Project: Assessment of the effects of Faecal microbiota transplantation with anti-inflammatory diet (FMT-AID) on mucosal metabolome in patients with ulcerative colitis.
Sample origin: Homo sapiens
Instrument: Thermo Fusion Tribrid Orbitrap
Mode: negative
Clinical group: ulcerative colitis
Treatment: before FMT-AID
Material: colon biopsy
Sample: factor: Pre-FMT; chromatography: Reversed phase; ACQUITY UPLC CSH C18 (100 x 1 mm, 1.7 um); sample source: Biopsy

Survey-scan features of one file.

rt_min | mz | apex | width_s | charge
5.85 | 160.0662 | 5.6e3 | 18 | -
5.88 | 146.9232 | 3.3e4 | 7 | -
5.88 | 150.9826 | 8.7e3 | 28 | -
5.88 | 320.8865 | 7.1e3 | 27 | -
5.88 | 153.0556 | 5.0e3 | 18 | -
5.91 | 410.1571 | 9.2e4 | 7 | 1
5.91 | 484.2028 | 2.4e4 | 9 | -
5.91 | 656.3629 | 1.6e4 | 9 | -
5.91 | 328.1880 | 1.1e4 | 9 | -
5.91 | 649.0820 | 9.6e3 | 133 | -
5.91 | 112.0038 | 9.1e3 | 32 | -
5.91 | 139.0035 | 9.1e3 | 170 | -
5.91 | 468.5605 | 8.5e3 | 41 | -
5.94 | 515.2838 | 5.2e4 | 9 | 1
5.94 | 91.0129 | 4.2e4 | 23 | -
5.94 | 169.0982 | 2.3e4 | 11 | -
5.94 | 142.0872 | 2.2e4 | 12 | -
5.94 | 112.9990 | 2.2e4 | 20 | -
5.94 | 648.3001 | 1.8e4 | 7 | -
5.94 | 465.5830 | 1.4e4 | 66 | -
5.94 | 269.0669 | 8.7e3 | 12 | -
5.94 | 121.9439 | 7.3e3 | 107 | -
5.94 | 168.0302 | 7.1e3 | 23 | -
5.94 | 587.0302 | 5.9e3 | 14 | -
5.97 | 202.0180 | 3.9e4 | 27 | -
5.97 | 327.9525 | 3.2e4 | 7 | -
5.97 | 236.9498 | 2.1e4 | 7 | -
5.97 | 324.1931 | 2.1e4 | 12 | -
5.97 | 342.1672 | 1.6e4 | 11 | -
5.97 | 137.0422 | 1.6e4 | 7 | -
5.97 | 377.9350 | 1.2e4 | 7 | -
5.97 | 137.0271 | 1.1e4 | 7 | -
5.97 | 489.5716 | 1.1e4 | 188 | -
5.97 | 265.9527 | 1.0e4 | 7 | -
5.97 | 154.9961 | 7.1e3 | 20 | -
5.97 | 115.0035 | 7.0e3 | 21 | -
6.00 | 281.1120 | 1.0e5 | 7 | 1
6.00 | 182.0458 | 9.1e4 | 9 | -
6.00 | 250.0334 | 3.7e4 | 7 | -
6.00 | 349.0995 | 2.2e4 | 9 | -
6.00 | 343.0825 | 1.8e4 | 9 | -
6.00 | 701.4208 | 1.7e4 | 11 | -
6.00 | 312.0039 | 1.1e4 | 7 | -
6.00 | 328.1517 | 1.0e4 | 9 | -
6.00 | 437.8486 | 9.7e3 | 121 | -
6.03 | 355.1989 | 8.0e3 | 7 | -
6.03 | 212.9976 | 7.1e3 | 21 | -
6.03 | 180.0383 | 7.0e3 | 23 | -
6.03 | 231.8714 | 6.9e3 | 83 | -
6.03 | 433.8718 | 6.0e3 | 60 | -
6.06 | 180.0302 | 1.8e4 | 378 | -
6.09 | 124.0402 | 2.1e4 | 478 | -
6.09 | 189.0768 | 9.7e3 | 12 | -
6.09 | 174.9604 | 9.3e3 | 37 | -
6.09 | 156.0301 | 9.0e3 | 186 | -
6.09 | 73.0293 | 8.9e3 | 128 | -
6.09 | 107.0501 | 7.3e3 | 37 | -
6.12 | 89.0151 | 1.2e4 | 34 | -
6.12 | 549.0878 | 8.7e3 | 16 | -
6.12 | 354.9574 | 5.2e3 | 12 | -
6.12 | 394.1253 | 5.0e3 | 18 | -
6.15 | 218.9824 | 2.1e4 | 281 | -
6.15 | 229.8743 | 1.8e4 | 147 | -
6.15 | 139.0399 | 8.8e3 | 197 | -
6.15 | 485.5634 | 8.6e3 | 60 | -
6.15 | 166.9750 | 7.5e3 | 43 | -
6.15 | 140.0117 | 6.6e3 | 28 | -
6.18 | 174.0020 | 2.4e4 | 117 | -
6.18 | 176.9520 | 9.3e3 | 282 | -
6.18 | 309.8566 | 8.2e3 | 9 | -
6.18 | 446.0721 | 8.1e3 | 23 | -
6.18 | 327.8594 | 7.8e3 | 16 | -
6.18 | 576.8641 | 7.4e3 | 39 | -
6.18 | 168.9907 | 7.0e3 | 9 | -
6.18 | 247.0226 | 6.9e3 | 18 | -
6.18 | 174.9812 | 6.6e3 | 34 | -
6.18 | 190.8883 | 6.2e3 | 20 | -
6.21 | 393.1234 | 2.7e4 | 75 | -
6.21 | 316.8876 | 7.8e3 | 83 | -
6.21 | 700.3793 | 7.6e3 | 11 | -
6.21 | 746.2854 | 6.9e3 | 12 | -
6.21 | 181.0506 | 6.6e3 | 23 | -
6.23 | 146.9611 | 4.8e4 | 323 | -
6.23 | 175.9594 | 4.4e4 | 322 | -
6.23 | 411.1272 | 4.3e4 | 7 | -
6.23 | 146.9232 | 3.5e4 | 36 | -
6.23 | 191.9463 | 3.0e4 | 238 | -
6.23 | 627.1222 | 2.1e4 | 187 | -
6.23 | 500.3093 | 1.1e4 | 11 | -
6.23 | 268.8685 | 1.1e4 | 178 | -
6.23 | 359.8712 | 1.1e4 | 57 | -
6.23 | 413.2045 | 1.0e4 | 9 | -
6.23 | 178.0509 | 9.0e3 | 14 | -
6.23 | 283.9135 | 7.8e3 | 30 | -
6.23 | 237.0617 | 7.7e3 | 133 | -
6.23 | 201.0769 | 7.7e3 | 25 | -
6.23 | 162.9823 | 7.6e3 | 41 | -
6.26 | 443.8656 | 1.0e4 | 101 | -
6.26 | 237.9304 | 9.2e3 | 156 | -
6.26 | 143.9353 | 7.1e3 | 18 | -
6.26 | 181.9766 | 5.4e3 | 11 | -
6.29 | 315.0964 | 5.0e4 | 7 | -
6.29 | 164.9272 | 5.0e4 | 315 | -
6.29 | 233.1032 | 3.5e4 | 9 | -
6.29 | 152.9784 | 3.5e4 | 275 | -
6.29 | 211.0612 | 1.5e4 | 124 | -
6.29 | 211.9180 | 1.3e4 | 110 | -
6.29 | 196.8853 | 1.1e4 | 16 | -
6.29 | 150.9826 | 1.1e4 | 50 | -
6.29 | 134.8648 | 6.7e3 | 39 | -
6.29 | 195.9891 | 6.7e3 | 18 | -
6.29 | 289.9344 | 6.0e3 | 21 | -
6.32 | 178.9777 | 7.0e4 | 211 | -
6.32 | 252.0879 | 6.4e4 | 9 | -
6.32 | 206.9727 | 3.7e4 | 298 | -
6.32 | 256.9553 | 3.7e4 | 211 | -
6.32 | 129.9362 | 3.1e4 | 34 | -
6.32 | 381.2146 | 1.5e4 | 11 | -
6.32 | 424.0942 | 1.2e4 | 12 | -
6.32 | 163.8973 | 1.1e4 | 12 | -
6.32 | 194.9898 | 1.1e4 | 179 | -
6.32 | 203.0925 | 9.4e3 | 12 | -
6.32 | 263.1403 | 8.2e3 | 9 | -
6.32 | 327.9213 | 5.8e3 | 23 | -
6.32 | 394.8915 | 5.3e3 | 11 | -
6.35 | 173.9261 | 4.7e4 | 30 | -
6.35 | 196.9854 | 2.8e4 | 27 | -
6.35 | 222.9848 | 2.1e4 | 53 | -
6.35 | 112.9990 | 2.1e4 | 12 | -
6.35 | 119.9468 | 1.9e4 | 211 | -
6.35 | 169.9917 | 1.3e4 | 12 | -
6.35 | 132.8677 | 1.2e4 | 92 | -
6.35 | 126.0018 | 8.8e3 | 11 | -
6.35 | 135.9019 | 7.6e3 | 36 | -
6.35 | 634.0710 | 7.1e3 | 7 | -
6.35 | 174.9263 | 7.1e3 | 7 | -
6.35 | 260.9023 | 6.5e3 | 23 | -
6.35 | 458.8619 | 5.8e3 | 41 | -
6.38 | 246.8866 | 2.3e4 | 396 | -
6.38 | 176.0717 | 1.4e4 | 12 | -
6.38 | 89.0150 | 1.3e4 | 34 | -
6.38 | 263.1039 | 1.2e4 | 11 | -
6.38 | 232.9319 | 7.3e3 | 23 | -
6.38 | 330.8994 | 6.9e3 | 27 | -
6.38 | 167.0349 | 6.7e3 | 23 | -
6.38 | 175.0612 | 6.6e3 | 11 | -
6.38 | 216.8538 | 5.8e3 | 11 | -
6.38 | 427.8588 | 5.4e3 | 20 | -
6.41 | 606.0748 | 7.1e4 | 227 | -
6.41 | 210.0408 | 1.6e4 | 71 | -
6.41 | 375.8781 | 1.5e4 | 126 | -
6.41 | 248.0777 | 1.0e4 | 202 | -
6.41 | 145.9416 | 8.8e3 | 75 | -
6.41 | 628.0564 | 8.2e3 | 25 | -
6.41 | 208.9346 | 6.9e3 | 11 | -
6.41 | 159.9792 | 6.4e3 | 9 | -
6.41 | 176.0353 | 6.3e3 | 60 | -
6.41 | 68.9955 | 5.8e3 | 43 | -
6.44 | 476.5580 | 1.3e4 | 94 | -
6.44 | 324.0040 | 6.8e3 | 32 | -
6.44 | 112.0038 | 6.6e3 | 12 | -
6.44 | 201.9061 | 6.4e3 | 18 | -
6.44 | 103.9201 | 5.8e3 | 16 | -
6.47 | 196.9854 | 2.1e4 | 14 | -
6.47 | 176.9603 | 1.8e4 | 318 | -
6.47 | 222.9503 | 1.2e4 | 137 | -
6.47 | 254.9171 | 1.1e4 | 226 | -
6.47 | 98.9642 | 6.7e3 | 21 | -
6.50 | 91.0127 | 5.0e4 | 14 | -
6.50 | 318.1461 | 3.0e4 | 11 | -
6.50 | 178.9490 | 2.9e4 | 320 | -
6.50 | 342.1673 | 1.7e4 | 9 | -
6.50 | 421.8837 | 9.8e3 | 114 | -
6.50 | 84.9905 | 6.0e3 | 18 | -
6.53 | 304.9141 | 5.4e4 | 293 | -
6.53 | 477.5660 | 9.6e3 | 37 | -
6.53 | 203.0867 | 6.4e3 | 41 | -
6.53 | 286.9085 | 6.1e3 | 18 | -
6.56 | 141.0192 | 1.4e4 | 467 | -
6.56 | 243.1716 | 1.1e4 | 9 | -
6.56 | 502.1182 | 9.1e3 | 46 | -
6.56 | 311.9346 | 7.2e3 | 34 | -
6.56 | 403.8786 | 7.1e3 | 66 | -
6.56 | 147.0662 | 6.3e3 | 14 | -
6.56 | 330.0210 | 5.9e3 | 18 | -
6.59 | 421.0132 | 1.8e4 | 9 | -
6.59 | 535.0375 | 6.6e3 | 16 | -
6.59 | 181.0506 | 6.1e3 | 11 | -
6.59 | 257.0069 | 5.5e3 | 14 | -
6.62 | 166.9243 | 1.6e4 | 322 | -
6.62 | 431.2337 | 1.6e4 | 11 | -
6.62 | 607.0784 | 1.5e4 | 204 | -
6.62 | 130.0589 | 1.3e4 | 471 | -
6.62 | 343.1990 | 1.1e4 | 7 | -
6.62 | 160.9391 | 9.6e3 | 18 | -
6.62 | 174.9605 | 9.4e3 | 25 | -
6.62 | 224.9994 | 8.3e3 | 98 | -
6.62 | 277.8769 | 8.0e3 | 75 | -
6.62 | 154.9961 | 7.0e3 | 51 | -
6.62 | 109.0293 | 5.6e3 | 23 | -
